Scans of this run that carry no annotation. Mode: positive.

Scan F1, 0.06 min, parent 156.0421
+++, > 33 %: 156.042, 113.964, 72.937, 131.974 | ++, 8–33 %: 74.097, 90.948, 130.063, 132.959 | +, ≤ 8 %: 115.964, 114.966

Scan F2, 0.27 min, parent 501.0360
+++, > 33 %: 158.923 | ++, 8–33 %: 365.107 | +, ≤ 8 %: 381.078, 380.983, 218.934, 113.071, 218.956

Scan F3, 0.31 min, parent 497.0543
+++, > 33 %: 316.989, 334.996, 214.964 | ++, 8–33 %: 196.953, 244.973, 226.964, 274.975, 172.953 | +, ≤ 8 %: 256.974, 170.997

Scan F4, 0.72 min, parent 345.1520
+++, > 33 %: 345.151 | +, ≤ 8 %: 231.056, 72.081, 184.043, 116.071, 70.066, 91.955, 86.096, 105.097, 57.034

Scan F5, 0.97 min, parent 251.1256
+++, > 33 %: 251.126 | +, ≤ 8 %: 95.086

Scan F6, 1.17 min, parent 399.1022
+++, > 33 %: 245.011 | +, ≤ 8 %: 227.001, 135.968, 148.065

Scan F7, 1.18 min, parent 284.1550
+++, > 33 %: 284.155 | +, ≤ 8 %: 265.142, 225.112, 89.060, 95.049, 92.916, 101.060, 251.051

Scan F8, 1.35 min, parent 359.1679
+++, > 33 %: 359.169 | ++, 8–33 %: 86.096 | +, ≤ 8 %: 232.910

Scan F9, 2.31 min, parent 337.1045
+++, > 33 %: 337.105 | +, ≤ 8 %: 192.102, 120.081, 319.119, 70.066, 109.065, 133.847, 101.060, 155.969, 99.044

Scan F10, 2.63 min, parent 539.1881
+++, > 33 %: 539.189, 175.037 | +, ≤ 8 %: 86.097, 137.060, 459.194

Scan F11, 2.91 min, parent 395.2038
+++, > 33 %: 395.206 | +, ≤ 8 %: 86.097, 377.198, 376.213, 95.049, 70.066, 87.044, 125.096, 123.044, 99.044

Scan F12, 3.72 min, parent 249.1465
+++, > 33 %: 249.147 | ++, 8–33 %: 163.112, 189.128, 231.138, 107.086, 191.107 | +, ≤ 8 %: 109.065, 145.101, 135.080, 147.117

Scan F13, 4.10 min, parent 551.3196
+++, > 33 %: 551.323 | ++, 8–33 %: 435.236, 184.074, 335.183 | +, ≤ 8 %: 409.222, 251.127, 83.049, 79.054, 93.070, 349.200

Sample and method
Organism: Homo sapiens
MS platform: Q Exactive
Method: C18 RP-UHPLC Q Exactive positive
Extract: 90% ethanol
Swab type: S3
Material: feces
Study: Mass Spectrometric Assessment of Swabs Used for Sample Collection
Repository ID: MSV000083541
